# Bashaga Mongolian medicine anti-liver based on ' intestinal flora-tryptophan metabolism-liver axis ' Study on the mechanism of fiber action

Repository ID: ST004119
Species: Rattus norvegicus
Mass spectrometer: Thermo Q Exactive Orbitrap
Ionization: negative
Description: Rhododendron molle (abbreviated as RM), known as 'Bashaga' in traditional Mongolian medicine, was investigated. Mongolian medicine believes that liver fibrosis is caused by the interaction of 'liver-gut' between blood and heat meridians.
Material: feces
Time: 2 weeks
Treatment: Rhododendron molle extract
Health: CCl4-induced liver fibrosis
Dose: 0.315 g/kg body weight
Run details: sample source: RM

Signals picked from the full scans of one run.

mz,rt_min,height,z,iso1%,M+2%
408.273,10.23,6.0e4,-,-,-
146.922,10.23,4.9e4,-,-,-
353.231,10.26,5.7e5,1,19,-
338.270,10.26,2.3e5,-,-,-
457.332,10.26,2.1e5,1,35,-
370.221,10.26,1.4e5,-,-,-
473.291,10.26,1.2e5,-,-,-
440.211,10.26,1.2e5,-,-,-
340.171,10.26,1.1e5,-,-,-
368.166,10.26,9.0e4,-,-,-
421.218,10.26,8.9e4,-,-,-
189.850,10.26,4.0e4,-,-,-
382.130,10.26,3.9e4,-,-,-
397.078,10.26,3.9e4,-,-,-
473.327,10.30,6.4e5,1,31,-
431.316,10.30,2.5e5,-,-,-
535.309,10.30,9.3e4,1,39,-
535.348,10.30,6.6e4,-,-,-
191.107,10.30,4.9e4,-,-,-
338.761,10.30,4.7e4,-,-,-
202.857,10.30,4.4e4,-,-,-
345.893,10.30,3.4e4,-,-,-
113.925,10.34,5.5e5,-,-,-
132.922,10.34,5.2e5,-,-,-
534.216,10.34,4.8e5,1,36,-
519.268,10.34,3.4e5,-,-,-
326.270,10.34,3.1e5,-,-,-
461.363,10.34,2.1e5,1,34,-
626.202,10.34,1.6e5,-,-,-
540.218,10.34,1.5e5,-,-,-
502.279,10.34,1.1e5,-,-,-
464.288,10.34,9.3e4,-,-,-
415.322,10.34,8.9e4,-,-,-
477.304,10.34,7.7e4,1,20,-
495.039,10.34,6.7e4,-,-,-
200.851,10.34,4.2e4,-,-,-
112.998,10.34,3.6e4,-,-,-
254.852,10.34,3.5e4,-,-,-
509.288,10.37,5.6e5,1,32,-
473.363,10.37,3.7e5,1,30,-
356.129,10.37,3.6e5,1,30,-
346.100,10.37,2.5e5,-,-,-
412.104,10.37,2.3e5,-,-,-
526.278,10.37,2.2e5,-,-,-
184.915,10.37,1.5e5,-,-,-
348.098,10.37,9.0e4,-,-,-
325.132,10.37,8.6e4,-,-,-
613.318,10.37,6.6e4,-,-,-
218.852,10.37,5.1e4,-,-,-
495.276,10.37,3.4e4,-,-,-
386.291,10.41,1.7e5,-,-,-
217.853,10.41,1.5e5,-,-,-
565.359,10.41,1.1e5,-,-,-
115.923,10.41,8.6e4,-,-,-
257.846,10.41,7.7e4,-,-,-
212.910,10.41,7.4e4,-,-,-
214.859,10.41,6.8e4,-,-,-
347.225,10.41,4.2e4,-,-,-
238.931,10.41,3.3e4,-,-,-
378.301,10.44,3.1e5,1,23,-
715.390,10.44,1.9e5,1,37,-
327.290,10.44,1.9e5,1,31,-
475.342,10.44,1.8e5,1,27,-
299.259,10.44,1.4e5,-,-,-
342.872,10.44,6.1e4,-,-,-
352.905,10.44,4.5e4,-,-,-
238.835,10.44,4.3e4,-,-,-
459.311,10.44,4.3e4,-,-,-
256.846,10.48,2.9e5,-,-,-
432.275,10.48,1.4e5,-,-,-
257.856,10.48,4.4e4,-,-,-
541.262,10.52,3.2e5,-,-,-
447.348,10.52,2.5e5,-,-,-
453.395,10.52,1.9e5,1,37,-
267.928,10.52,1.7e5,-,-,-
705.529,10.52,1.3e5,-,-,-
519.072,10.52,1.0e5,-,-,-
425.163,10.52,9.6e4,-,-,-
365.230,10.52,9.5e4,-,-,-
174.886,10.52,7.5e4,-,-,-
382.221,10.52,7.2e4,-,-,-
704.521,10.52,6.8e4,-,-,-
376.853,10.52,4.2e4,-,-,-
366.301,10.52,3.7e4,-,-,-
475.252,10.55,2.6e5,1,33,-
612.314,10.55,1.7e5,-,-,-
573.288,10.55,1.1e5,1,34,-
397.168,10.55,1.0e5,-,-,-
115.915,10.55,9.9e4,-,-,-
427.179,10.55,8.9e4,-,-,-
313.836,10.55,7.2e4,-,-,-
439.282,10.55,6.7e4,-,-,-
575.464,10.55,6.5e4,-,-,-
517.075,10.55,5.5e4,-,-,-
377.106,10.55,5.5e4,-,-,-
137.009,10.55,5.2e4,-,-,-
173.965,10.55,3.6e4,-,-,-
174.001,10.55,3.6e4,-,-,-
116.962,10.55,3.6e4,-,-,-
763.536,10.55,3.4e4,-,-,-
118.926,10.59,3.9e5,-,-,-
454.317,10.59,3.1e5,-,-,-
399.184,10.59,1.9e5,-,-,-
352.285,10.59,1.4e5,-,-,-
433.331,10.59,1.4e5,-,-,-
553.320,10.59,8.5e4,-,-,-
121.943,10.59,8.3e4,-,-,-
527.303,10.59,5.3e4,-,-,-
732.561,10.59,5.3e4,-,-,-
469.332,10.59,5.0e4,-,-,-
364.981,10.59,3.6e4,-,-,-
453.333,10.62,4.5e5,-,-,-
470.323,10.62,2.5e5,-,-,-
416.338,10.62,1.2e5,-,-,-
382.145,10.62,9.6e4,-,-,-
125.928,10.62,6.3e4,-,-,-
438.120,10.62,5.6e4,-,-,-
795.556,10.62,4.9e4,-,-,-
280.975,10.62,4.9e4,-,-,-
265.056,10.62,4.8e4,-,-,-
371.861,10.62,4.7e4,-,-,-
286.884,10.62,4.6e4,-,-,-
254.988,10.62,4.5e4,-,-,-
788.973,10.62,3.7e4,-,-,-
332.932,10.62,3.6e4,-,-,-
471.347,10.66,1.6e5,-,-,-
355.321,10.66,1.3e5,-,-,-
439.278,10.66,1.3e5,-,-,-
323.813,10.66,1.1e5,-,-,-
778.567,10.66,9.5e4,-,-,-
359.863,10.66,6.7e4,-,-,-
469.912,10.66,6.4e4,-,-,-
486.903,10.66,3.5e4,-,-,-
285.243,10.69,4.4e5,1,22,-
429.194,10.69,1.8e5,-,-,-
284.841,10.69,1.8e5,-,-,-
231.943,10.69,1.8e5,-,-,-
265.950,10.69,1.3e5,-,-,-
511.309,10.69,1.3e5,-,-,-
350.928,10.69,1.3e5,-,-,-
546.341,10.69,1.0e5,-,-,-
502.245,10.69,9.7e4,-,-,-
401.925,10.69,9.6e4,-,-,-
463.289,10.69,9.3e4,-,-,-
193.086,10.69,9.2e4,-,-,-
415.321,10.69,8.3e4,-,-,-
295.922,10.69,8.0e4,-,-,-
274.885,10.69,7.0e4,-,-,-
302.957,10.69,6.3e4,-,-,-
529.350,10.69,6.2e4,-,-,-
304.937,10.69,6.2e4,-,-,-
438.931,10.69,4.3e4,-,-,-
201.858,10.73,1.5e5,-,-,-
134.864,10.73,1.3e5,-,-,-
389.306,10.73,1.3e5,-,-,-
443.317,10.73,7.0e4,-,-,-
511.275,10.73,5.6e4,-,-,-
477.267,10.73,5.2e4,-,-,-
130.040,10.73,4.8e4,-,-,-
199.911,10.73,4.6e4,-,-,-
106.040,10.73,4.1e4,-,-,-
381.337,10.76,2.5e5,1,24,-
137.023,10.76,1.7e5,-,-,-
307.264,10.76,8.9e4,-,-,-
180.839,10.76,5.3e4,-,-,-
310.841,10.76,4.6e4,-,-,-
700.907,10.76,3.8e4,-,-,-
238.931,10.76,3.5e4,-,-,-
461.363,10.80,3.3e5,-,-,-
439.246,10.80,2.7e5,1,27,-
146.920,10.80,1.6e5,-,-,-
488.135,10.80,1.3e5,-,-,-
611.488,10.80,1.0e5,-,-,-
443.247,10.80,7.6e4,-,-,-
533.292,10.80,7.0e4,-,-,-
117.018,10.80,6.5e4,-,-,-
152.885,10.80,5.1e4,-,-,-
102.955,10.80,5.0e4,-,-,-
323.909,10.80,5.0e4,-,-,-
386.273,10.83,5.6e5,-,-,-
339.148,10.83,5.3e5,-,-,-
454.226,10.83,5.2e5,1,44,-
492.242,10.83,4.6e5,-,-,-
360.116,10.83,3.5e5,-,-,-
555.277,10.83,3.3e5,1,29,-
439.278,10.83,1.9e5,-,-,-
279.009,10.83,1.8e5,-,-,-
461.327,10.83,1.8e5,-,-,-
547.273,10.83,1.5e5,-,-,-
321.043,10.83,1.4e5,-,-,-
561.288,10.83,1.2e5,-,-,-
363.987,10.83,1.1e5,-,-,-
409.275,10.83,8.8e4,-,-,-
149.009,10.83,8.7e4,-,-,-
185.968,10.83,8.6e4,-,-,-
353.306,10.83,7.2e4,-,-,-
489.231,10.83,7.0e4,-,-,-
157.970,10.83,6.8e4,-,-,-
207.102,10.83,6.2e4,-,-,-
147.962,10.83,5.8e4,-,-,-
